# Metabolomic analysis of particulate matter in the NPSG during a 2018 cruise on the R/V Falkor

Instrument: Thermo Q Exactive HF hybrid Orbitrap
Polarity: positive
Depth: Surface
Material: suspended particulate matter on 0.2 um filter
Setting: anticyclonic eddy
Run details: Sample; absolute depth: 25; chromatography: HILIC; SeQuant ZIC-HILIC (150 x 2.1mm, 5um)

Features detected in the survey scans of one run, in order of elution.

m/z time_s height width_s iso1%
153.127 633 4.8e4 30 -
313.143 633 4.3e4 9 -
410.239 633 4.1e4 9 -
167.107 634 1.8e5 455 -
303.959 634 6.4e4 185 -
297.170 634 6.1e4 94 -
251.164 634 5.2e4 9 -
143.107 634 4.8e4 10 -
198.149 634 4.6e4 12 -
192.102 634 4.2e4 14 -
272.186 634 4.2e4 16 -
171.102 635 2.3e5 502 -
300.181 635 3.8e4 6 -
138.028 636 1.0e5 194 -
166.086 636 8.0e4 117 -
374.217 636 5.9e4 61 -
185.154 636 4.9e4 35 -
83.086 636 4.3e4 14 -
353.056 637 2.7e5 29 -
167.067 637 1.3e5 191 -
95.049 637 8.2e4 16 -
264.181 637 5.3e4 37 -
119.069 637 5.0e4 9 -
149.060 637 4.7e4 9 -
173.117 637 4.6e4 5 -
107.050 637 4.1e4 7 -
246.170 637 1.1e5 197 -
231.123 637 5.1e4 5 -
218.103 637 4.9e4 37 -
95.049 639 7.9e4 27 -
191.107 639 4.7e4 28 -
96.045 639 4.2e4 16 -
183.113 639 4.1e4 9 -
124.038 641 2.2e5 192 -
159.077 641 9.4e4 15 -
176.103 642 1.1e5 13 -
75.100 642 8.4e4 169 -
85.065 642 6.5e4 153 -
165.128 642 5.6e4 181 -
172.133 642 5.1e4 27 -
313.143 642 5.1e4 15 -
222.024 642 4.6e4 24 -
335.189 642 4.4e4 12 -
332.170 643 4.8e4 11 -
142.002 644 1.5e5 188 -
280.176 644 5.9e4 22 -
83.536 644 5.9e4 21 -
274.201 644 5.3e4 63 -
119.069 644 4.7e4 40 -
272.149 644 4.6e4 14 -
176.026 644 4.3e4 22 -
130.086 645 3.6e5 94 -
109.065 645 3.6e5 511 -
115.076 645 3.5e5 523 -
168.066 645 3.4e5 305 -
124.087 645 3.4e5 411 -
64.017 645 3.2e5 12 -
163.033 645 2.9e5 114 -
153.091 645 2.8e5 477 -
124.076 645 2.7e5 284 -
91.055 645 2.6e5 422 -
198.997 645 2.4e5 4 -
147.076 645 2.4e5 5 -
179.107 645 2.3e5 311 -
125.096 645 2.1e5 454 -
96.081 645 2.1e5 212 -
219.989 645 1.9e5 66 -
116.107 645 1.9e5 200 -
181.170 645 1.7e5 68 -
75.056 645 1.7e5 198 -
97.077 645 1.6e5 115 -
193.122 645 1.5e5 205 -
96.958 645 1.5e5 4 -
98.072 645 1.4e5 30 -
106.087 645 1.4e5 122 -
238.988 645 1.4e5 186 -
119.086 645 1.4e5 270 -
198.009 645 1.4e5 5 -
99.056 645 1.4e5 132 -
125.107 645 1.4e5 75 -
99.081 645 1.4e5 204 -
267.159 645 1.3e5 9 -
80.980 645 1.2e5 7 -
212.128 645 1.2e5 144 -
223.987 645 1.2e5 186 -
239.128 645 1.2e5 300 -
244.935 645 1.2e5 4 -
201.112 645 1.2e5 181 -
290.196 645 1.2e5 138 -
255.159 645 1.1e5 110 -
184.170 645 1.0e5 116 -
158.165 645 1.0e5 130 -
179.997 645 1.0e5 187 -
210.160 645 9.9e4 43 -
151.075 645 9.9e4 114 -
213.149 645 9.6e4 266 -
285.170 645 9.5e4 200 -
178.963 645 9.5e4 39 -
269.138 645 9.4e4 80 -
90.092 645 9.3e4 161 -
237.149 645 9.2e4 253 -
237.955 645 9.2e4 15 -
154.086 645 8.9e4 269 -
135.081 645 8.8e4 269 -
151.148 645 8.8e4 79 -
195.974 645 8.5e4 155 -
135.117 645 8.4e4 138 -
89.071 645 8.3e4 219 -
113.071 645 8.3e4 64 -
210.113 645 8.2e4 85 -
133.101 645 8.2e4 145 -
266.223 645 7.8e4 150 -
122.547 645 7.7e4 20 -
89.108 645 7.7e4 164 -
140.082 645 7.6e4 6 -
157.134 645 7.6e4 35 -
131.082 645 7.4e4 35 -
163.112 645 7.3e4 157 -
95.546 645 7.2e4 56 -
177.127 645 7.1e4 309 -
84.056 645 7.0e4 103 -
172.097 645 7.0e4 90 -
179.143 645 6.2e4 28 -
214.144 645 6.2e4 8 -
209.154 645 6.2e4 42 -
232.118 645 6.1e4 75 -
127.087 645 6.1e4 87 -
178.123 645 5.8e4 56 -
313.164 645 5.5e4 84 -
160.097 645 5.3e4 33 -
87.056 645 5.2e4 10 -
336.326 645 5.2e4 14 -
83.050 645 5.0e4 26 -
225.123 645 5.0e4 12 -
159.117 645 5.0e4 5 -
285.133 645 4.8e4 28 -
196.133 646 5.7e4 136 -
83.038 646 5.0e4 17 -
154.123 647 4.7e4 7 -
152.036 647 4.6e4 14 -
261.133 647 4.5e4 92 -
285.145 647 1.2e5 15 -
160.013 647 1.1e5 189 -
136.076 647 5.3e4 6 -
111.039 647 4.3e4 12 -
138.099 647 4.0e4 22 -
414.981 647 3.9e4 8 -
259.031 648 5.6e4 17 -
201.039 650 1.6e5 188 -
149.060 650 4.5e4 6 -
434.239 650 4.1e4 15 -
115.557 650 4.0e4 6 -
392.264 651 4.7e4 29 -
175.112 651 4.5e4 9 -
199.181 651 4.3e4 19 -
227.212 651 4.2e4 15 -
182.045 652 1.3e5 86 -
211.056 652 8.9e4 13 -
185.026 652 8.2e4 140 -
231.123 652 5.1e4 41 -
410.238 652 4.9e4 22 -
216.123 652 4.8e4 11 -
179.054 652 4.7e4 41 -
226.144 652 4.1e4 6 -
327.180 652 4.1e4 5 -
278.196 652 4.1e4 8 -
84.045 653 2.7e5 14 -
253.180 653 5.3e4 64 -
233.038 653 4.7e4 5 -
216.006 653 4.1e4 13 -
125.045 654 2.8e5 192 -
314.002 654 1.7e5 189 -
127.112 654 5.2e4 95 -
179.143 654 5.1e4 95 -
102.055 655 9.4e4 20 -
371.187 655 5.8e4 15 -
332.170 655 4.7e4 16 -
173.117 655 4.0e4 23 -
192.102 655 4.0e4 4 -
221.023 656 1.6e5 186 -
341.104 656 9.9e4 129 -
286.165 656 4.1e4 5 -
136.076 656 3.9e4 11 -
377.146 657 9.5e4 13 -
252.083 657 7.2e4 15 -
330.191 657 4.2e4 13 -
269.035 657 3.4e5 191 -
418.160 657 1.5e5 13 -
165.114 657 4.3e4 28 -
288.181 658 1.3e5 143 -
222.953 658 4.7e4 8 -
287.149 658 4.5e4 19 -
308.990 658 4.2e4 34 -
276.181 659 1.2e5 193 -
352.233 659 1.1e5 139 -
187.144 659 5.0e4 11 -
222.024 659 4.6e4 10 -
335.189 659 4.2e4 17 -
383.399 659 3.9e4 14 -
420.259 660 7.5e4 140 -
81.070 661 9.8e4 438 -
199.133 662 7.1e4 83 -
185.154 662 5.0e4 15 -
167.143 662 4.2e4 5 -
306.155 663 7.1e4 191 -
83.038 663 5.1e4 4 -
294.155 663 5.0e4 30 -
232.118 663 4.8e4 46 -
140.082 663 4.8e4 39 -
83.536 663 4.7e4 27 -
96.089 663 4.2e4 13 -
176.026 663 3.9e4 14 -
337.205 664 4.1e4 6 -
214.144 665 4.8e4 34 -
221.117 665 4.1e4 19 -
318.155 665 3.8e4 7 -
272.149 666 4.7e4 30 -
101.028 667 5.0e4 9 -
134.045 667 2.0e5 17 -
88.040 667 7.2e4 37 -
123.092 667 7.1e4 266 -
315.180 667 5.3e4 80 -
374.217 667 5.0e4 14 -
154.123 667 4.5e4 64 -
197.041 667 4.2e4 5 -
142.123 667 4.1e4 19 -
286.165 667 4.0e4 7 -
239.164 668 4.9e4 90 -
422.239 668 4.5e4 11 -
183.036 669 5.6e4 8 -
228.131 669 4.3e4 26 -
91.543 670 3.8e4 6 -
83.015 671 3.5e5 192 -
238.951 671 4.5e4 27 -
275.149 671 4.2e4 11 -
157.980 672 3.9e4 17 -
126.035 674 5.2e4 67 -
318.112 674 4.6e4 16 -
175.112 674 4.1e4 53 -
83.086 674 4.0e4 5 -
410.239 676 4.9e4 53 -
207.102 676 4.7e4 64 -
149.133 676 4.7e4 30 -
160.097 676 4.4e4 7 -
240.986 677 4.3e4 7 -
152.047 677 4.2e4 12 -
244.191 677 4.1e4 9 -
262.165 677 1.9e5 199 -
239.985 677 1.4e5 186 -
245.139 677 6.2e4 160 -
127.087 677 4.8e4 69 -
203.092 677 4.5e4 28 -
157.134 677 4.5e4 15 -
207.138 677 3.9e4 28 -
227.018 678 2.2e5 190 -
197.117 678 1.6e5 388 -
318.228 678 5.2e4 106 -
199.181 678 4.7e4 6 -
232.191 678 4.6e4 24 -
422.275 678 4.5e4 31 -
137.133 678 4.0e4 10 -
434.239 678 3.9e4 10 -
165.064 679 8.8e4 7 -
418.243 679 5.0e4 65 -
271.116 679 4.0e4 9 -
143.055 680 7.8e4 191 -
236.113 680 6.7e4 14 -
216.123 680 4.4e4 11 -
93.041 680 4.2e4 17 -
95.050 682 8.3e4 14 -
274.201 682 5.3e4 54 -
96.045 682 4.4e4 5 -
344.207 682 4.3e4 19 -
115.557 682 4.2e4 11 -
392.264 682 3.9e4 20 -
294.155 683 4.5e4 25 -
142.054 684 2.1e5 194 -
200.042 684 1.3e5 192 -
183.036 684 7.4e4 15 -
83.018 684 6.6e4 190 -
337.205 684 4.4e4 30 -
157.134 684 3.9e4 15 -
335.189 684 3.9e4 6 -
157.029 685 4.7e4 18 -
83.086 685 4.0e4 7 -
414.981 685 4.0e4 4 -
191.107 686 5.0e4 45 -
313.143 686 4.6e4 43 -
227.212 687 4.5e4 6 -
278.196 687 4.3e4 18 -
172.133 687 4.2e4 19 -
357.191 687 4.2e4 6 -
222.024 687 4.1e4 16 -
264.181 687 4.0e4 30 -
187.144 687 6.0e4 39 -
83.536 687 4.9e4 8 -
240.986 687 3.9e4 17 -
237.954 688 5.4e4 15 -
222.149 688 4.0e4 8 -
227.082 689 1.1e5 11 -
167.143 689 4.4e4 20 -
184.105 689 4.3e4 11 -
186.055 689 4.0e4 7 -
346.186 689 4.0e4 15 -
223.057 689 3.8e4 12 -
216.123 692 4.1e4 9 -
226.047 693 4.1e4 6 -
96.089 693 4.0e4 19 -
62.982 694 3.4e5 4 -
122.970 694 6.2e4 26 -
245.969 694 5.3e4 10 -
222.953 694 5.1e4 42 -
223.021 694 4.9e4 96 -
142.007 694 4.9e4 18 -
352.980 695 5.6e4 94 -
136.076 695 4.3e4 26 -
116.119 695 4.2e4 30 -
178.123 696 4.9e4 11 -
266.160 697 5.2e4 101 -
183.036 697 4.9e4 31 -
332.170 697 4.9e4 36 -
228.159 697 4.2e4 14 -
272.149 697 3.8e4 6 -
179.054 698 4.4e4 23 -
165.064 699 9.1e4 12 -
231.123 699 4.4e4 82 -
119.069 699 4.4e4 86 -
106.038 699 3.8e4 10 -
129.091 700 8.6e4 393 -
214.144 700 4.4e4 15 -
157.029 700 4.3e4 14 -
286.165 700 4.3e4 36 -
173.117 700 3.9e4 5 -
202.108 700 3.8e4 17 -
140.067 700 3.8e4 30 -
173.031 701 6.1e4 13 -
238.951 701 4.2e4 56 -
396.037 703 4.5e4 45 -
176.026 704 4.2e4 9 -
179.054 705 4.0e4 22 -
313.164 705 3.9e4 7 -
354.939 706 4.2e4 10 -
141.001 706 4.0e4 12 -
95.049 707 8.0e4 40 -
253.180 707 4.5e4 14 -
327.180 707 4.0e4 32 -
122.547 709 5.5e4 17 -
160.097 709 4.8e4 23 -
97.040 709 4.6e4 37 -
131.082 709 4.2e4 9 -
319.194 709 4.0e4 15 -
383.400 709 4.0e4 5 -
143.107 709 3.9e4 46 -
207.073 710 5.7e4 83 -
144.052 710 4.8e4 16 -
192.102 710 4.5e4 29 -
302.925 711 5.0e4 104 -
207.138 711 4.4e4 18 -
165.064 712 9.6e4 8 -
192.062 712 6.6e4 167 -
237.954 712 5.0e4 51 -
196.133 712 4.7e4 5 -
227.212 712 4.7e4 32 -
325.201 712 4.6e4 6 -
198.149 712 4.5e4 111 -
142.048 712 4.1e4 16 -
143.011 713 4.7e4 78 -
240.998 713 4.2e4 35 -
275.149 713 4.1e4 13 -
240.986 713 3.9e4 19 -
357.098 714 7.5e4 80 -
109.076 714 5.3e4 64 -
178.123 714 4.2e4 9 -
318.112 714 3.9e4 14 -
221.117 714 3.9e4 5 -
196.097 715 4.6e4 23 -
113.071 715 4.5e4 75 -
249.185 716 3.9e4 34 -
122.970 719 4.0e4 23 -
101.028 720 4.6e4 37 -
287.149 720 4.2e4 36 -
150.121 720 3.9e4 32 -
91.543 721 3.8e4 8 -
141.001 724 3.9e4 19 -
83.536 726 6.7e4 38 -
313.164 726 4.3e4 22 -
376.196 726 3.9e4 11 -
155.982 726 3.1e5 188 -
136.022 726 4.6e4 88 -
149.133 726 4.4e4 50 -
199.181 726 4.2e4 12 -
142.123 726 4.1e4 35 -
184.105 727 4.3e4 26 -
166.098 728 4.7e4 53 -
222.953 728 4.7e4 57 -
360.202 728 4.7e4 21 -
176.026 728 4.6e4 15 -
240.998 728 4.5e4 19 -
275.149 728 4.0e4 29 -
279.159 728 3.9e4 9 -
